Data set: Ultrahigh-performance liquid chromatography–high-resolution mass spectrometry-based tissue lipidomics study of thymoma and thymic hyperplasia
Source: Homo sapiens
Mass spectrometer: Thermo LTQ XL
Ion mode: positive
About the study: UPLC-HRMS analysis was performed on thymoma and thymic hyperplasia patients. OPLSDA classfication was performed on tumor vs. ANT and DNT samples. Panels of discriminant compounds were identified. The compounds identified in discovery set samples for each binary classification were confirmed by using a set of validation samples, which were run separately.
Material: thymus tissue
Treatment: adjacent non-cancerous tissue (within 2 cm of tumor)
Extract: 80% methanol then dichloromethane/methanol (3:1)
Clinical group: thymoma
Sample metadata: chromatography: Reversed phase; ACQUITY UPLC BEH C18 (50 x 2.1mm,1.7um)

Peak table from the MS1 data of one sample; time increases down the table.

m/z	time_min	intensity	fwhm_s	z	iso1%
338.326	7.35	8.3e3	14	-	-
152.070	7.37	5.7e3	6	-	-
428.336	7.39	8.5e3	67	-	-
429.378	7.39	8.4e3	7	-	-
144.102	7.39	6.4e3	15	-	-
429.392	7.40	7.9e3	11	-	-
702.586	7.40	7.4e3	9	-	-
422.302	7.42	4.1e4	65	-	-
709.514	7.42	1.3e4	20	1	38
906.609	7.42	1.2e4	6	-	-
887.633	7.42	9.0e3	13	1	44
568.565	7.42	5.3e3	12	-	-
330.336	7.43	1.2e4	37	-	-
218.139	7.43	6.8e3	20	-	-
457.399	7.43	6.2e3	29	-	-
837.555	7.43	5.8e3	5	-	-
858.542	7.43	5.5e3	10	-	-
428.384	7.43	5.4e3	36	-	-
785.620	7.43	5.2e3	23	-	-
742.600	7.45	3.3e4	14	1	47
794.572	7.45	8.3e3	12	-	-
168.123	7.45	5.5e3	24	-	-
109.076	7.47	8.0e3	15	-	-
443.394	7.48	1.5e4	31	-	-
768.687	7.48	1.4e4	31	1	37
199.980	7.48	1.3e4	7	-	-
810.522	7.48	6.7e3	16	1	49
816.585	7.48	6.1e3	12	-	-
718.574	7.50	2.9e4	30	-	-
771.598	7.50	1.9e4	18	-	-
764.556	7.50	1.7e4	15	1	46
743.612	7.50	1.6e4	7	-	-
886.629	7.50	1.6e4	14	-	-
784.623	7.50	1.1e4	10	-	-
768.622	7.50	1.1e4	19	-	-
185.646	7.50	8.0e3	13	2	35
603.485	7.50	5.6e3	24	-	-
768.540	7.51	8.8e3	11	-	-
742.652	7.51	7.8e3	10	-	-
676.679	7.51	5.5e3	35	-	-
742.627	7.53	1.0e4	6	1	69
742.505	7.53	7.7e3	16	-	-
742.671	7.53	6.6e3	5	-	-
742.525	7.54	1.4e4	15	-	-
275.212	7.54	5.5e3	34	-	-
742.697	7.54	5.2e3	10	-	-
742.642	7.56	9.4e3	5	-	-
384.371	7.56	8.6e3	23	-	-
336.326	7.56	8.1e3	17	-	-
384.325	7.56	6.8e3	24	-	-
717.563	7.56	6.2e3	14	-	-
386.353	7.58	3.9e4	65	-	-
228.196	7.58	3.0e4	76	1	10
522.523	7.58	2.0e4	11	1	44
445.367	7.58	9.8e3	10	-	-
703.593	7.58	6.2e3	13	-	-
748.574	7.58	5.8e3	11	-	-
724.499	7.59	2.0e4	4	-	-
429.415	7.59	8.1e3	12	-	-
134.987	7.59	5.2e3	13	-	-
384.337	7.61	2.1e4	22	-	-
769.569	7.61	8.2e3	15	-	-
189.102	7.62	4.4e4	67	-	-
198.111	7.62	2.0e4	12	-	-
719.577	7.62	1.1e4	27	-	-
780.633	7.62	1.0e4	8	1	42
721.645	7.62	5.2e3	64	-	-
792.552	7.64	3.3e4	15	1	43
198.108	7.64	2.0e4	19	-	-
840.493	7.64	1.0e4	9	1	51
115.122	7.64	9.2e3	9	-	-
181.134	7.64	8.6e3	11	-	-
126.055	7.64	6.0e3	34	-	-
674.511	7.65	2.1e4	11	1	35
423.306	7.65	1.0e4	58	-	-
538.518	7.65	6.8e3	8	-	-
746.508	7.67	3.0e4	10	1	37
384.359	7.67	1.9e4	25	-	-
860.614	7.67	1.8e4	10	-	-
356.352	7.67	1.1e4	56	-	-
724.448	7.67	9.9e3	9	-	-
706.515	7.67	9.0e3	12	1	46
784.620	7.67	8.7e3	7	-	-
724.608	7.67	8.6e3	8	-	-
724.618	7.67	8.1e3	9	-	-
747.521	7.67	7.3e3	7	-	-
705.576	7.67	6.4e3	12	-	-
356.315	7.69	1.1e4	55	-	-
227.164	7.69	8.2e3	62	-	-
724.569	7.70	2.0e4	9	-	-
681.504	7.70	8.0e3	7	-	-
751.567	7.70	7.2e3	9	-	-
808.478	7.70	6.6e3	15	-	-
820.619	7.72	3.0e4	15	-	-
724.507	7.72	2.6e4	7	-	-
724.480	7.72	9.3e3	6	-	-
810.573	7.72	7.2e3	13	-	-
818.614	7.72	6.5e3	5	-	-
837.601	7.72	5.4e3	4	-	-
339.345	7.73	1.9e4	61	-	-
613.185	7.73	1.1e4	5	-	-
199.981	7.75	1.3e4	7	-	-
834.577	7.75	9.9e3	7	-	-
758.548	7.75	9.0e3	5	-	-
732.530	7.75	6.1e3	8	-	-
821.622	7.76	1.4e4	16	-	-
199.984	7.76	1.3e4	13	-	-
429.373	7.76	1.1e4	20	-	-
773.526	7.76	6.9e3	15	-	-
339.333	7.76	6.4e3	6	-	-
430.416	7.76	5.2e3	7	-	-
909.543	7.76	5.2e3	10	-	-
754.537	7.78	2.7e4	12	1	42
1092.856	7.78	6.5e3	9	-	-
1068.774	7.78	6.5e3	13	-	-
930.605	7.78	5.7e3	18	-	-
764.572	7.79	3.6e4	8	1	45
736.542	7.79	3.3e4	10	1	49
1000.786	7.79	2.2e4	11	1	62
603.437	7.79	9.2e3	8	-	-
887.561	7.79	5.8e3	12	-	-
1046.792	7.81	7.0e4	12	1	75
685.435	7.81	2.6e4	9	1	35
701.409	7.81	2.4e4	12	1	46
731.490	7.81	1.5e4	10	1	30
551.304	7.81	9.2e3	29	-	-
429.545	7.81	8.6e3	16	-	-
722.525	7.81	7.9e3	8	-	-
608.375	7.81	7.8e3	9	-	-
718.590	7.81	7.7e3	10	-	-
966.471	7.81	7.0e3	16	-	-
587.463	7.81	7.0e3	9	-	-
709.534	7.81	6.6e3	7	-	-
1052.708	7.81	6.5e3	8	-	-
495.237	7.81	6.4e3	8	-	-
607.375	7.83	1.4e4	8	1	38
610.540	7.83	1.3e4	8	1	39
851.545	7.83	8.5e3	12	-	-
1091.849	7.83	7.5e3	13	-	-
686.571	7.83	5.8e3	7	-	-
658.540	7.84	1.8e4	10	1	45
384.334	7.84	1.5e4	8	-	-
384.360	7.84	1.4e4	19	1	34
680.511	7.84	1.4e4	10	1	40
680.460	7.84	1.0e4	8	-	-
708.543	7.84	9.1e3	7	-	-
742.609	7.84	8.7e3	9	-	-
708.479	7.84	7.9e3	8	-	-
680.520	7.84	7.3e3	10	-	-
722.500	7.84	6.6e3	9	-	-
172.133	7.84	5.9e3	15	-	-
681.454	7.84	5.7e3	7	-	-
429.420	7.86	7.0e3	13	-	-
457.399	7.86	5.9e3	9	-	-
174.160	7.87	6.9e4	49	-	-
431.411	7.87	2.0e4	53	-	-
572.441	7.87	1.0e4	49	-	-
552.308	7.87	8.7e3	11	-	-
720.608	7.87	7.8e3	11	-	-
495.229	7.87	6.6e3	18	-	-
1049.802	7.87	5.3e3	12	-	-
104.107	7.89	1.2e4	10	-	-
742.599	7.89	7.4e3	14	-	-
429.393	7.89	5.9e3	9	-	-
412.378	7.90	1.6e4	81	-	-
104.070	7.90	7.7e3	75	-	-
613.184	7.90	7.0e3	10	-	-
241.617	7.90	5.2e3	21	-	-
719.605	7.92	1.3e4	14	-	-
130.086	7.92	6.5e3	15	-	-
427.389	7.94	1.1e4	8	1	29
684.556	7.94	5.5e3	10	-	-
111.091	7.95	1.1e4	22	-	-
636.555	7.95	9.1e3	8	1	61
273.254	7.95	7.6e3	14	-	-
838.558	7.97	4.6e4	17	-	-
384.356	7.98	1.7e4	10	-	-
629.453	7.98	7.6e3	7	1	38
168.123	7.98	6.0e3	4	-	-
770.574	7.98	5.3e3	6	-	-
744.542	7.98	5.2e3	4	-	-
538.501	8.00	1.7e4	8	-	-
538.534	8.00	1.6e4	9	1	47
384.338	8.00	7.6e3	11	-	-
560.501	8.02	6.5e4	8	1	31
1076.031	8.02	3.6e4	8	1	76
921.857	8.02	3.3e4	8	1	65
576.475	8.02	2.1e4	8	1	34
943.839	8.02	2.0e4	8	1	75
809.599	8.02	6.9e3	8	-	-
174.128	8.02	5.3e3	21	-	-
1098.012	8.03	2.9e4	8	1	79
966.459	8.03	7.2e3	21	-	-
199.981	8.05	1.9e4	14	-	-
700.496	8.05	1.8e4	8	1	42
701.563	8.05	9.3e3	9	-	-
704.558	8.05	5.8e3	7	-	-
780.637	8.05	5.4e3	6	-	-
752.559	8.06	3.4e4	11	1	52
734.477	8.06	2.7e4	13	1	47
